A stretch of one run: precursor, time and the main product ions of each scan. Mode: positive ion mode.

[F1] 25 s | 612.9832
186.9941 / 7; 202.9690 / 16; 253.1121 / 5; 268.9968 / 10; 275.0686 / 4; 281.1042 / 4; 284.9727 / 42; 300.9508 / 6
301.1404 / 19; 335.0764 / 4; 335.1262 / 100; 335.1821 / 4; 337.1002 / 4; 351.0132 / 9; 366.9786 / 6; 448.9794 / 36
449.1237 / 8; 471.0962 / 4; 514.9506 / 5; 515.0077 / 6; 515.0883 / 4; 515.2670 / 4; 530.9818 / 20; 531.0633 / 4
552.9083 / 5; 553.0722 / 9; 582.9082 / 4; 612.9901 / 65

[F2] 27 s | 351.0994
59.0609 / 1; 99.0452 / 1; 104.9936 / 2; 111.0773 / 1; 186.9931 / 3; 237.1128 / 1; 253.1371 / 1; 260.1429 / 3
268.1680 / 1; 269.0004 / 6; 269.0713 / 1; 269.1042 / 1; 269.1267 / 4; 269.1387 / 2; 289.1268 / 2; 291.0931 / 2
291.1140 / 2; 291.1502 / 1; 293.1126 / 1; 293.1900 / 1; 297.1862 / 1; 315.1898 / 1; 316.2014 / 3; 333.1528 / 1
333.2089 / 3; 334.2122 / 27; 334.3055 / 1; 351.0998 / 100

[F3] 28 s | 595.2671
209.1027 / 3; 209.1662 / 7; 209.1998 / 5; 295.2388 / 4; 309.2606 / 12; 317.1157 / 100; 317.1658 / 3; 357.2583 / 2
409.1569 / 18; 595.2642 / 17

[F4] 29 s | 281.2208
84.0793 / 3; 98.9775 / 3; 119.0519 / 3; 119.0852 / 3; 121.0272 / 3; 122.0289 / 3; 123.0327 / 4; 123.1154 / 12
127.0854 / 4; 140.1421 / 3; 149.0224 / 60; 150.0259 / 93; 151.0274 / 100; 193.1219 / 2; 195.0994 / 3; 197.0961 / 3
205.0847 / 4; 206.0887 / 13; 207.0913 / 18; 208.1311 / 31; 221.1248 / 3; 221.1935 / 3; 245.1595 / 3; 245.1971 / 3
263.1675 / 3; 263.2041 / 6; 264.1917 / 3; 281.2223 / 94

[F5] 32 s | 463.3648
88.1125 / 60; 376.2597 / 12; 463.3636 / 100

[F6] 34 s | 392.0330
123.1169 / 5; 143.0647 / 5; 149.0212 / 47; 150.0278 / 25; 163.1445 / 10; 167.0331 / 6; 173.1350 / 6; 205.0857 / 12
227.1272 / 8; 237.1806 / 5; 261.1627 / 6; 271.9302 / 6; 292.2046 / 9; 293.1673 / 5; 293.1918 / 19; 311.1924 / 10
311.2256 / 8; 339.2520 / 5; 343.2229 / 6; 343.2543 / 8; 357.1596 / 8; 357.2267 / 6; 357.2339 / 7; 357.2953 / 9
374.2474 / 11; 375.2090 / 9; 375.2474 / 100; 376.2597 / 79

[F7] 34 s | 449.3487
74.0974 / 14; 302.1857 / 1; 376.2602 / 12; 449.3490 / 100

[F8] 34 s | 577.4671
142.1598 / 6; 184.2102 / 3; 201.1427 / 2; 202.2161 / 100; 577.4703 / 58

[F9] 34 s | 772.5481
358.3640 / 3; 376.2587 / 30; 377.2632 / 75; 378.2661 / 100; 379.2679 / 70; 380.2734 / 22; 387.1829 / 2; 393.2912 / 17
394.2866 / 49; 395.2909 / 53; 396.2924 / 50; 397.2938 / 21; 397.3202 / 4; 398.2376 / 48; 399.2582 / 2; 410.1648 / 3
754.5088 / 5; 755.5292 / 34; 772.5529 / 98

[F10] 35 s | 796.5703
376.2587 / 33; 409.1621 / 55; 410.1673 / 56; 411.1688 / 2; 421.3177 / 100; 796.5709 / 19

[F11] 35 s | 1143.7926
376.2597 / 56; 393.2867 / 100; 751.5133 / 33; 768.5389 / 82; 1143.7931 / 28

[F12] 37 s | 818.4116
119.0856 / 10; 135.0802 / 3; 267.1183 / 2; 281.1388 / 5; 387.1782 / 25; 404.2065 / 16; 415.2122 / 100; 432.2379 / 54
818.4138 / 37

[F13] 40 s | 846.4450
119.0847 / 9; 135.0799 / 2; 281.1378 / 4; 415.2108 / 100; 432.2370 / 59; 846.4404 / 37

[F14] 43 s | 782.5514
376.2604 / 92; 390.2766 / 100; 393.2851 / 50; 398.2376 / 5; 407.3016 / 60; 437.1923 / 5; 438.1926 / 3; 765.5229 / 24
782.5612 / 65

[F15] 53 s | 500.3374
88.1123 / 16; 102.1287 / 3; 117.0741 / 4; 119.0844 / 2; 129.0704 / 3; 133.1009 / 2; 145.1012 / 2; 201.1594 / 2
230.2466 / 17; 311.2490 / 4; 311.2651 / 3; 359.2578 / 100; 374.9648 / 2; 465.3250 / 5; 465.3598 / 3; 482.3760 / 5
483.3391 / 5; 500.3306 / 83

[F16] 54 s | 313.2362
91.0545 / 65; 149.0225 / 100; 205.0871 / 29; 239.0704 / 5; 263.2013 / 4; 281.2088 / 3; 295.2289 / 4; 313.2334 / 8

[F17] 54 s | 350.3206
57.0734 / 2; 133.0923 / 2; 151.0986 / 2; 249.1900 / 3; 256.2617 / 7; 257.2680 / 4; 258.2692 / 16; 259.1788 / 3
277.1925 / 3; 291.1698 / 2; 301.2186 / 2; 315.2050 / 3; 332.3044 / 2; 333.1511 / 6; 333.2535 / 75; 333.3094 / 2
350.3161 / 100

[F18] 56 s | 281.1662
57.0698 / 3; 67.0553 / 2; 81.0677 / 2; 109.1007 / 3; 121.0280 / 4; 122.0321 / 3; 123.0320 / 3; 127.1090 / 2
145.1006 / 3; 149.0221 / 55; 150.0262 / 77; 151.0280 / 100; 175.1559 / 3; 198.1273 / 3; 205.0872 / 4; 206.0868 / 7
207.0910 / 22; 239.1078 / 3; 263.2020 / 3; 263.2397 / 9; 281.1667 / 39

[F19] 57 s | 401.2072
59.0629 / 45; 88.1121 / 30; 89.0657 / 1; 89.1148 / 10; 91.0534 / 1; 97.0660 / 1; 102.1294 / 1; 131.0895 / 2
159.1146 / 2; 265.2706 / 1; 274.2812 / 2; 280.9291 / 2; 296.9443 / 4; 296.9635 / 6; 300.1634 / 2; 334.2444 / 6
339.1829 / 2; 340.9450 / 2; 341.0970 / 6; 341.2004 / 2; 366.3067 / 4; 383.3030 / 3; 383.3223 / 1; 383.3445 / 1
384.2668 / 4; 384.2923 / 2; 384.3455 / 2; 401.2085 / 100

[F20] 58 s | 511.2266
59.0645 / 1; 91.0562 / 1; 119.0857 / 6; 175.0183 / 2; 215.0441 / 4; 215.0585 / 1; 274.2729 / 12; 275.0583 / 1
293.0932 / 1; 293.1880 / 1; 333.1239 / 4; 362.3114 / 1; 391.9101 / 1; 393.1487 / 18; 433.1719 / 7; 433.1942 / 3
494.2308 / 2; 509.6028 / 1; 511.2244 / 100

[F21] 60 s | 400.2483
88.1131 / 100; 102.1286 / 2; 177.1590 / 2; 199.0745 / 2; 252.2612 / 2; 264.2648 / 3; 305.2506 / 5; 333.2504 / 5
337.3105 / 3; 351.2427 / 5; 365.2916 / 9; 365.3099 / 3; 382.3051 / 6; 383.2744 / 6; 383.3063 / 2; 400.2489 / 54

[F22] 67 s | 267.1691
80.9745 / 6; 98.9843 / 100; 155.0466 / 23; 211.1087 / 23; 267.1727 / 60

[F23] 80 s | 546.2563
89.0606 / 4; 105.0713 / 2; 133.0841 / 5; 165.0883 / 3; 167.9797 / 3; 177.1116 / 4; 184.0720 / 76; 215.0498 / 2
247.2065 / 6; 291.2309 / 10; 315.1764 / 2; 333.0627 / 2; 335.2590 / 4; 403.2307 / 15; 409.2051 / 3; 411.1075 / 10
451.1378 / 6; 485.2035 / 7; 503.2195 / 3; 511.4107 / 2; 528.3447 / 8; 529.1918 / 47; 529.2362 / 2; 529.2814 / 3
529.3724 / 58; 546.2546 / 100

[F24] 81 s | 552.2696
120.9654 / 2; 133.0882 / 1; 149.0165 / 1; 164.0096 / 4; 167.9902 / 1; 222.9977 / 1; 266.2746 / 1; 274.2714 / 6
279.1590 / 1; 364.2620 / 2; 389.2697 / 1; 389.2873 / 1; 411.2530 / 12; 411.3110 / 1; 414.3289 / 1; 463.2144 / 4
476.2143 / 2; 476.2485 / 1; 494.2371 / 4; 509.2291 / 14; 535.2589 / 1; 535.3582 / 1; 543.8729 / 1; 543.8959 / 1
552.2726 / 100

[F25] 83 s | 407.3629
59.0631 / 3; 84.0773 / 1; 123.1193 / 3; 126.0207 / 3; 129.0533 / 3; 129.1042 / 9; 207.0218 / 1; 207.0356 / 3
208.0321 / 2; 222.8761 / 1; 224.0646 / 3; 224.0763 / 2; 268.2234 / 2; 282.0430 / 2; 282.0649 / 3; 286.9750 / 2
298.0863 / 4; 301.1416 / 6; 334.2774 / 12; 347.2142 / 3; 372.2685 / 2; 389.3217 / 2; 390.1130 / 2; 390.2633 / 13
390.2876 / 1; 390.3109 / 2; 390.3249 / 2; 407.3626 / 100

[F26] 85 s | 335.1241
149.0257 / 1; 248.1634 / 2; 252.1772 / 1; 256.9631 / 1; 275.1483 / 1; 294.2015 / 1; 317.2245 / 1; 317.2476 / 2
317.2656 / 2; 318.1919 / 1; 318.2675 / 2; 335.1246 / 100

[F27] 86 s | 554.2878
184.0720 / 23; 413.2654 / 11; 478.3289 / 6; 496.3398 / 100; 554.2805 / 14

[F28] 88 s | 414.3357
88.1114 / 1; 121.0645 / 3; 133.0942 / 2; 145.1006 / 1; 147.1167 / 2; 149.1323 / 2; 159.1165 / 1; 161.1314 / 3
165.0900 / 2; 175.1475 / 1; 215.1805 / 3; 253.1943 / 12; 271.1525 / 15; 271.2044 / 4; 283.2401 / 7; 379.2988 / 11
396.3027 / 2; 397.3046 / 66; 414.3334 / 100

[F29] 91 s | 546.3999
89.0602 / 4; 104.1074 / 5; 133.0854 / 8; 146.9807 / 8; 165.0910 / 4; 177.1100 / 5; 184.0726 / 100; 247.2093 / 6
291.2319 / 12; 335.2614 / 6; 340.2929 / 4; 341.3000 / 10; 403.2330 / 22; 486.2672 / 8; 487.2703 / 38; 511.4019 / 4
528.3410 / 13; 529.1918 / 11; 529.3741 / 82; 529.4421 / 4

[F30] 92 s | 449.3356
59.0619 / 23; 108.0878 / 1; 299.1927 / 1; 302.2221 / 2; 305.2520 / 2; 308.2971 / 11; 329.1843 / 3; 352.2732 / 2
366.2075 / 2; 367.1979 / 3; 388.2881 / 3; 389.1898 / 3; 396.2943 / 4; 414.2996 / 5; 414.3283 / 3; 431.3318 / 1
431.3597 / 2; 432.3006 / 5; 432.3300 / 1; 449.3375 / 100

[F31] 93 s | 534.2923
104.1065 / 4; 146.9817 / 1; 162.9465 / 1; 184.0748 / 2; 239.1224 / 1; 263.2379 / 2; 313.2679 / 1; 329.3292 / 3
337.2717 / 1; 355.2912 / 1; 418.2603 / 1; 439.1259 / 1; 452.4072 / 1; 475.2327 / 10; 475.3027 / 22; 476.2685 / 1
478.2567 / 1; 499.3318 / 3; 534.2932 / 100

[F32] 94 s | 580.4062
184.0731 / 36; 301.1428 / 6; 302.1454 / 8; 504.3467 / 3; 522.3561 / 100; 580.4024 / 30

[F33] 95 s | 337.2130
59.0627 / 100; 201.0471 / 3; 236.1348 / 2; 277.1988 / 9; 279.0984 / 8; 319.2550 / 3; 320.1837 / 2; 337.2146 / 75

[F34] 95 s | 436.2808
59.0637 / 4; 149.0244 / 8; 155.0100 / 24; 217.0537 / 10; 247.2352 / 6; 264.2695 / 12; 265.2487 / 18; 279.1649 / 9
282.2807 / 8; 363.3106 / 5; 367.1949 / 9; 375.1851 / 11; 376.1873 / 35; 376.2140 / 7; 376.2590 / 8; 376.2961 / 10
377.1440 / 8; 378.3160 / 7; 383.3240 / 4; 395.0951 / 19; 395.1605 / 10; 418.2674 / 11; 418.3526 / 4; 419.2573 / 67
419.2956 / 15; 419.3267 / 7; 419.3428 / 5; 436.2788 / 100

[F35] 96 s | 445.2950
59.0625 / 4; 95.0827 / 3; 109.0999 / 3; 121.1007 / 3; 135.1155 / 6; 145.0977 / 4; 149.1313 / 10; 191.1074 / 2
205.1939 / 5; 301.2171 / 100; 319.2310 / 15; 410.2948 / 4; 410.3078 / 2; 410.3230 / 4; 445.2969 / 62

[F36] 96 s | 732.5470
89.0656 / 1; 104.1109 / 1; 133.0860 / 1; 184.0725 / 4; 213.2185 / 1; 257.2452 / 2; 265.1581 / 1; 313.2765 / 1
435.2993 / 1; 436.2672 / 1; 454.2940 / 5; 477.2737 / 1; 477.2984 / 1; 485.2560 / 1; 485.2695 / 2; 496.3263 / 1
518.3261 / 3; 544.3051 / 2; 544.3248 / 2; 544.3536 / 7; 545.3389 / 3; 547.3356 / 6; 637.4705 / 1; 671.4227 / 1
714.4395 / 3; 715.3527 / 1; 715.5139 / 10; 732.5453 / 100

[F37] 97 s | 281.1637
84.0814 / 2; 97.0767 / 2; 121.0273 / 3; 122.0323 / 3; 149.0226 / 57; 150.0259 / 89; 151.0276 / 100; 197.1051 / 3
198.0877 / 2; 205.0864 / 4; 206.0893 / 9; 207.0918 / 18; 281.1613 / 23

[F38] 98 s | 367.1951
59.0601 / 1; 88.1123 / 16; 89.1151 / 4; 97.9677 / 1; 105.0017 / 1; 119.0218 / 1; 133.0358 / 1; 145.0357 / 1
149.0198 / 1; 173.0593 / 1; 191.0367 / 1; 192.0466 / 1; 219.0742 / 1; 231.0677 / 2; 259.0935 / 1; 307.1460 / 1
308.1536 / 1; 322.3139 / 4; 349.2117 / 1; 349.2726 / 2; 367.1939 / 100

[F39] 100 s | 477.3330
102.1252 / 2; 120.9673 / 1; 131.1254 / 1; 176.9954 / 2; 194.9970 / 2; 221.0943 / 5; 239.1050 / 32; 283.2583 / 3
313.2752 / 4; 314.2777 / 10; 354.2646 / 3; 391.2256 / 1; 415.2041 / 2; 415.2401 / 1; 416.2067 / 1; 416.2269 / 9
417.1842 / 2; 421.2642 / 1; 433.2277 / 4; 433.2430 / 2; 434.2373 / 51; 459.2704 / 2; 459.2969 / 1; 459.3227 / 3
459.3672 / 1; 460.3057 / 3; 475.8005 / 1; 477.3353 / 100

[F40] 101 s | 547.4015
293.1790 / 100; 467.4117 / 2; 488.2727 / 5; 530.1960 / 7; 547.4022 / 93

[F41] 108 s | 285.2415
57.0732 / 6; 69.0776 / 3; 71.0827 / 6; 81.0684 / 6; 85.1035 / 3; 88.1101 / 4; 131.0830 / 3; 142.0845 / 5
155.0331 / 7; 159.0754 / 2; 165.0005 / 2; 173.0399 / 2; 181.0077 / 4; 201.1214 / 4; 226.0913 / 2; 229.1078 / 4
229.2170 / 4; 240.1401 / 3; 250.1614 / 3; 253.2131 / 6; 267.1820 / 3; 267.2050 / 4; 267.2554 / 2; 267.2882 / 13
268.1310 / 3; 268.1692 / 2; 268.2350 / 3; 285.2391 / 100

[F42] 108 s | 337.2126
59.0626 / 100; 254.1598 / 3; 279.0938 / 6; 320.2845 / 6; 320.2982 / 4; 337.2102 / 68

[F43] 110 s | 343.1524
163.0750 / 4; 283.2628 / 25; 284.2663 / 100; 302.1439 / 14; 327.0781 / 2; 343.1488 / 2

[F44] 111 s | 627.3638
272.2508 / 5; 273.2576 / 2; 301.1389 / 9; 325.2260 / 11; 348.1045 / 4; 349.2122 / 100; 583.2670 / 2; 627.3720 / 35

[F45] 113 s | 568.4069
104.1084 / 2; 184.0731 / 11; 492.3464 / 6; 510.3561 / 100; 568.4105 / 15

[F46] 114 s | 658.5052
89.0629 / 1; 133.0827 / 2; 177.1115 / 2; 183.2106 / 1; 221.1356 / 1; 251.0458 / 2; 271.2553 / 2; 272.2583 / 2
286.3091 / 1; 315.2885 / 1; 363.1770 / 1; 371.2231 / 1; 380.1974 / 1; 415.2549 / 1; 451.2383 / 1; 453.3652 / 1
459.2619 / 1; 459.2904 / 2; 467.3550 / 1; 475.3156 / 1; 483.3857 / 1; 493.8152 / 1; 599.3195 / 2; 623.4601 / 3
641.2730 / 2; 641.3093 / 1; 641.4858 / 14; 658.5085 / 100

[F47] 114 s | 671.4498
59.0604 / 1; 184.1268 / 1; 268.3076 / 1; 272.2602 / 1; 273.2616 / 1; 277.1801 / 1; 286.3029 / 5; 295.2258 / 1
343.1689 / 1; 343.1933 / 20; 393.2542 / 2; 393.3044 / 7; 532.3562 / 5; 573.4690 / 6; 573.5021 / 2; 609.3170 / 1
611.3097 / 2; 612.3273 / 4; 654.4615 / 8; 671.4572 / 100

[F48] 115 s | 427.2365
277.1801 / 3; 293.1783 / 100; 307.2013 / 3; 334.0796 / 5; 367.2168 / 29; 369.2161 / 5; 410.3170 / 2

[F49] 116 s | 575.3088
59.0632 / 4; 149.0221 / 66; 150.0278 / 25; 184.0746 / 5; 205.0859 / 46; 206.0896 / 23; 279.1593 / 100; 280.1594 / 85
283.0910 / 3; 296.1900 / 5; 297.1867 / 6; 297.2395 / 29

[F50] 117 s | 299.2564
55.0564 / 8; 57.0751 / 15; 59.0617 / 10; 69.0714 / 7; 81.0713 / 7; 83.0884 / 12; 96.9469 / 13; 109.1013 / 7
123.0827 / 9; 130.9382 / 61; 137.1305 / 9; 150.0243 / 21; 152.0275 / 9; 153.0133 / 13; 153.1331 / 8; 156.1030 / 8
183.1118 / 7; 187.0003 / 96; 216.9436 / 10; 231.1697 / 7; 243.0551 / 31; 243.0651 / 26; 267.2280 / 18; 267.2422 / 26
281.1897 / 11; 281.2510 / 41; 282.1486 / 28; 299.2547 / 100

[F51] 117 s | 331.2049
59.0646 / 8; 91.0546 / 68; 92.0574 / 36; 98.9834 / 8; 136.1163 / 13; 149.0219 / 100; 150.0257 / 60; 163.1423 / 6
176.9962 / 13; 205.0851 / 28; 206.0848 / 38; 220.2093 / 10; 237.2315 / 5; 238.1341 / 6; 239.2202 / 7; 239.2423 / 20
240.0762 / 11; 252.9857 / 11; 257.2430 / 11; 282.2557 / 7; 295.1802 / 5; 296.2684 / 30; 301.1609 / 5; 313.2689 / 38
313.2986 / 9; 314.1461 / 92; 314.2774 / 20; 316.1743 / 28

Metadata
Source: Mus musculus
Sample: material: macrophages; treatment: adipocyte conditioned medium, palmitate + oleate; method: QTOF positive mode; genotype: RAGE knockout
Dataset: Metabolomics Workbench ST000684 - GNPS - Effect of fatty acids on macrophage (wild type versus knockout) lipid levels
